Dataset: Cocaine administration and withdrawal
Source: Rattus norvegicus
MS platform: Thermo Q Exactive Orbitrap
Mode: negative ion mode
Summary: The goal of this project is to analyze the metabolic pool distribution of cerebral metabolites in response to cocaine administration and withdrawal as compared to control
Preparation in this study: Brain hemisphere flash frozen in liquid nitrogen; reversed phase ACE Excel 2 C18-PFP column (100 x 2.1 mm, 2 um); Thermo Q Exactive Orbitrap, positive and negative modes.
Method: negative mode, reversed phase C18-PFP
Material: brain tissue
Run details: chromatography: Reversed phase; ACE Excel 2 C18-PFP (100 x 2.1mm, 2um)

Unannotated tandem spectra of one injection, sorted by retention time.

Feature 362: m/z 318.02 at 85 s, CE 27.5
273.97 100
275.06 2

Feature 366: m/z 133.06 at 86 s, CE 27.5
133.17 100

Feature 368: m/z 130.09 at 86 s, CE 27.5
130.07 100

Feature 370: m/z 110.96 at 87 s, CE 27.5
111.02 100

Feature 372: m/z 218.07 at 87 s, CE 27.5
87.89 100
146.02 8
173.05 2

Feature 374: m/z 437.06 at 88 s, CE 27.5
218.20 100

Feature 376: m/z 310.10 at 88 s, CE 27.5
100.99 1
148.04 14
161.00 3
190.02 3
219.99 100
232.01 3
250.08 7
262.11 63
289.63 9
292.05 8

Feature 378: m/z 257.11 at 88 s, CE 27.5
124.97 100

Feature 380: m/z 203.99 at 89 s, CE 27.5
159.97 100
160.99 5

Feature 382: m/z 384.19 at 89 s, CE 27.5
128.92 7
134.91 100
135.92 6
176.02 19
187.95 24
188.90 1
248.05 73
249.06 5
254.15 22
255.02 2
282.96 3
339.04 1

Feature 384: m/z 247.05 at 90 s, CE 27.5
117.90 100
127.90 52

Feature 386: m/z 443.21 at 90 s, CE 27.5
314.17 6
326.06 78
327.25 13
339.10 9
340.11 8
355.27 12
356.46 4
357.17 20
358.18 5
381.19 41
382.20 11
383.17 6
399.16 55
400.37 17
401.23 100
402.16 19
425.12 24
426.15 4

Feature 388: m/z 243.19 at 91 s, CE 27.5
116.12 1
125.09 1
154.10 1
156.09 3
180.09 7
198.02 100
199.07 5
200.08 5
201.13 16
225.17 1
226.09 3

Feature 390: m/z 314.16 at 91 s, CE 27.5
151.99 100

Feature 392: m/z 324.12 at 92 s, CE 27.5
162.01 100
163.10 5

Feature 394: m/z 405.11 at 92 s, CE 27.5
182.88 30
196.09 16
225.05 100
242.00 43
274.27 33
284.16 21
289.95 20
294.13 27
302.20 22
307.10 22
314.25 38
324.10 18
333.41 28
334.20 16
343.31 18
360.13 22
361.03 22
386.58 60

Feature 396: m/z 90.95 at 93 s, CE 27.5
59.09 8
71.00 13
88.98 6
91.08 100

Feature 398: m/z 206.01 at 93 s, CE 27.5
78.90 100
96.83 4
132.77 1
134.05 3
149.23 3
160.94 11
161.94 7
163.15 5
188.84 1
191.26 3
206.10 4

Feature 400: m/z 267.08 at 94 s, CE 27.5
134.86 100

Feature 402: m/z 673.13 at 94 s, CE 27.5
267.18 80
405.14 100
406.06 2

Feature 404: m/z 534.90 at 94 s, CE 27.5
267.20 100

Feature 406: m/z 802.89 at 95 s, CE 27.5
267.11 64
534.35 15
535.08 100

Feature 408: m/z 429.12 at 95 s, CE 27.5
134.96 100
136.03 2

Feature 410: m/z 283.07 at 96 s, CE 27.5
150.95 100
152.06 5
204.01 1

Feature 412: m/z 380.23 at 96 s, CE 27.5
119.01 1
146.11 3
178.97 1
200.17 3
218.20 1
251.05 1
263.17 5
282.15 1
290.17 4
308.12 100
309.17 14
362.12 20
363.24 3

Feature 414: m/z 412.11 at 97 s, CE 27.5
127.89 7
134.91 31
282.99 100
284.06 2

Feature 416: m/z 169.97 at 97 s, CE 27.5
57.96 3
66.99 14
100.02 2
108.02 2
125.85 64
127.95 100
141.99 13
170.10 2

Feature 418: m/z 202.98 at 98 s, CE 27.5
80.94 1
96.87 4
121.00 5
122.89 54
124.02 4
172.92 100
174.01 6
185.03 1
202.98 8

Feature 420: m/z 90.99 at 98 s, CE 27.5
58.95 7
71.02 9
88.96 6
90.99 100

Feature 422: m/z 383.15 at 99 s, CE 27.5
221.06 100
222.12 7
302.08 1

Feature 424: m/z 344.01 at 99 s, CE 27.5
151.07 3
190.07 36
233.86 6
245.10 2
258.16 6
259.08 1
282.22 21
285.05 7
286.04 3
299.04 4
300.18 100
301.42 2
302.05 13
303.20 3
325.51 3
326.18 5

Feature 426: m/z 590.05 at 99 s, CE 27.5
243.10 2
244.33 7
245.02 39
274.22 1
300.15 3
344.06 10
490.83 1
492.28 1
506.98 100
545.48 2
571.09 3
572.18 3

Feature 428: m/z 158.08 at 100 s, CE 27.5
113.06 1
114.90 5
115.94 100
139.09 1
158.14 12

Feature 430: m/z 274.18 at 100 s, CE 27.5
173.13 6
230.13 100

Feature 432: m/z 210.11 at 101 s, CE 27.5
191.99 100

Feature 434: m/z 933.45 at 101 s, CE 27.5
743.39 7
744.47 3
761.44 3
762.51 1
840.62 1
841.40 2
897.33 5
898.38 3
915.33 100
916.35 40

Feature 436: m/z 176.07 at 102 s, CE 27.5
129.04 1
146.92 1
148.02 6
149.09 1
175.94 100

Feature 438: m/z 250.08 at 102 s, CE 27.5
78.97 88
93.15 2
126.07 10
137.04 5
169.18 3
170.07 15
177.07 21
178.03 7
179.92 100
181.08 3
204.90 5
206.15 5
207.13 2
223.28 2
231.17 9
232.07 23
233.05 7
235.04 3

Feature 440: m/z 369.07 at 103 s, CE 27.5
158.08 4
169.04 10
181.03 15
199.12 63
201.97 57
211.07 10
217.05 3
231.11 4
243.05 62
249.13 20
261.01 47
271.04 22
279.02 22
288.95 5
296.11 13
307.11 3
309.13 6
351.96 100

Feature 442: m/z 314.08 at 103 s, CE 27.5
270.08 100

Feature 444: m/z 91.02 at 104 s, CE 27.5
58.97 6
70.94 10
88.93 5
90.90 100

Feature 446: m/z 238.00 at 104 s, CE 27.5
194.06 100
195.09 2

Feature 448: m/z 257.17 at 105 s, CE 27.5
74.03 2
99.99 14
123.94 10
124.95 83
130.12 4
137.07 4
138.58 3
139.21 8
167.09 17
193.99 9
195.18 2
196.15 31
199.20 2
200.99 5
212.21 3
214.04 24
238.12 32
240.04 100

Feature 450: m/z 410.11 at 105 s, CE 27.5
229.08 3
273.13 7
290.06 100
319.15 2
333.09 2
349.10 5
375.14 3
392.08 20
393.11 89

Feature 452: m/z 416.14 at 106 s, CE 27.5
124.92 100
126.03 4
157.98 4
176.08 9
206.00 4
217.98 4
223.09 10
229.98 27
231.03 3
272.86 4
290.03 26
291.08 3
372.30 6
373.15 27
374.14 27
375.14 4
396.98 2
399.21 16

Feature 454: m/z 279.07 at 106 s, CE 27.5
134.07 2
143.99 4
159.90 100
234.98 8
261.05 8

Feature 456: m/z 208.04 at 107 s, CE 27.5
108.91 100
109.96 6
163.92 1
165.15 1
165.95 21
167.16 1
208.00 18

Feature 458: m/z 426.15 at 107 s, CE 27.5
135.03 100
135.95 5
157.95 21
165.04 3
176.07 6
177.05 2
208.16 2
217.93 12
230.07 25
283.02 5
290.07 53
291.06 7
347.27 4
383.47 2
384.19 9
385.19 2
407.20 2
409.27 3

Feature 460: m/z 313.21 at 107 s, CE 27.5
159.94 1
184.10 1
231.04 32
232.23 7
233.06 100
234.11 12
249.08 2
270.09 6

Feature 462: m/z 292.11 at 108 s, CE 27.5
101.04 5
130.12 12
161.06 7
172.16 4
201.99 100
214.14 3
232.01 10
244.03 36
273.46 1
274.17 6

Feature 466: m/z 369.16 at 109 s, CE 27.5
158.01 2
169.11 5
181.03 13
199.12 37
202.07 32
210.98 6
217.10 2
241.08 3
242.95 31
249.09 10
260.97 23
271.10 10
279.04 11
296.08 6
309.20 2
325.02 5
341.17 6
352.08 100

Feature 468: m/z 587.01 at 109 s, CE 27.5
202.01 21
203.09 13
214.17 3
214.99 1
226.27 3
227.22 2
232.15 3
244.04 7
245.16 5
257.08 2
274.50 1
275.31 1
292.06 99
293.09 100
412.02 2
540.72 1
543.06 2
576.27 1

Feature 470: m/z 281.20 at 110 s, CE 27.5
135.02 100
136.09 6
148.95 2
176.13 1
191.05 7
201.04 2
219.05 2
231.16 2
236.14 1
249.01 7
250.06 1
263.09 6

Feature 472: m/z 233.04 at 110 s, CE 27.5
79.96 1
80.84 4
97.01 4
123.03 1
152.98 100
154.07 6

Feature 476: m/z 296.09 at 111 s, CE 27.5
125.00 1
132.96 9
149.94 100
151.07 6
164.03 14
174.02 1
190.99 3
206.00 13
207.05 1
216.03 1
263.99 7
278.10 4

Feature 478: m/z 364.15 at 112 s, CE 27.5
217.16 1
277.14 100
278.14 3

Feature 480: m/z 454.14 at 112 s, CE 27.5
152.08 3
164.03 1
170.16 1
214.07 6
231.15 1
256.13 9
274.13 100
435.07 1
436.08 1

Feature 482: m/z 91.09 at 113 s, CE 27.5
59.01 6
70.90 8
88.94 5
90.93 100

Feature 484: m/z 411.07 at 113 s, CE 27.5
127.96 100
133.97 75
135.26 1
276.19 1
281.27 5
282.06 17
366.06 3
367.08 2
368.21 3
392.12 4
393.01 2

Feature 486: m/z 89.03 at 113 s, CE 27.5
88.00 10
88.93 100

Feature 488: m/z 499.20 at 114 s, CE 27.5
143.08 1
179.01 3
210.17 2
210.98 1
226.04 9
254.10 14
255.13 1
272.08 100
273.08 8
480.15 3
481.22 4

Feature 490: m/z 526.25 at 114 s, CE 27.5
308.24 10
309.20 2
362.27 1
379.24 6
439.20 100
440.29 19
481.23 1
507.07 1
508.12 2

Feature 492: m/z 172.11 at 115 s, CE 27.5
73.01 2
154.01 100
172.12 16

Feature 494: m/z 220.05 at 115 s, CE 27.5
70.97 1
127.97 37
129.03 4
148.08 7
153.95 1
171.94 100
173.05 5
174.24 3
175.06 21
175.99 21
177.11 1
202.11 2

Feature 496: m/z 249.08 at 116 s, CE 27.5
134.97 100
136.06 3
177.02 1
191.03 3

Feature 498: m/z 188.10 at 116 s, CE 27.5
72.08 2
99.99 9
115.98 23
125.98 6
141.92 1
143.96 100
144.96 1
170.10 4
188.04 8

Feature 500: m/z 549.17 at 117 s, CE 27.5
190.07 30
192.06 13
196.06 27
238.12 5
284.16 5
309.22 4
310.18 24
340.12 3
343.17 11
352.11 58
353.31 11
354.10 49
358.09 79
375.05 4
383.15 3
387.09 100
446.15 4
490.20 7

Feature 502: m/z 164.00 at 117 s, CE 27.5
71.92 1
147.04 100
164.01 37

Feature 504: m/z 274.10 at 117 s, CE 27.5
192.03 7
194.03 100
195.11 5

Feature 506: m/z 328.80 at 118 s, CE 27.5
164.10 100
284.05 2

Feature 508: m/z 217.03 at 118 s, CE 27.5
79.86 6
80.87 16
96.97 4
137.04 100
138.11 7
216.91 9

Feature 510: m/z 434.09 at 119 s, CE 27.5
164.12 3
165.10 3
166.04 2
192.07 33
193.00 3
222.14 3
241.09 100
242.06 6
272.10 2
354.17 57
355.17 11
367.74 2
372.18 2
388.73 1
390.19 3
400.94 3
416.01 4
417.29 2

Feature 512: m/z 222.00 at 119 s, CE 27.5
178.02 100
204.02 3

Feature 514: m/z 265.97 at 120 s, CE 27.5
133.99 100
222.07 3
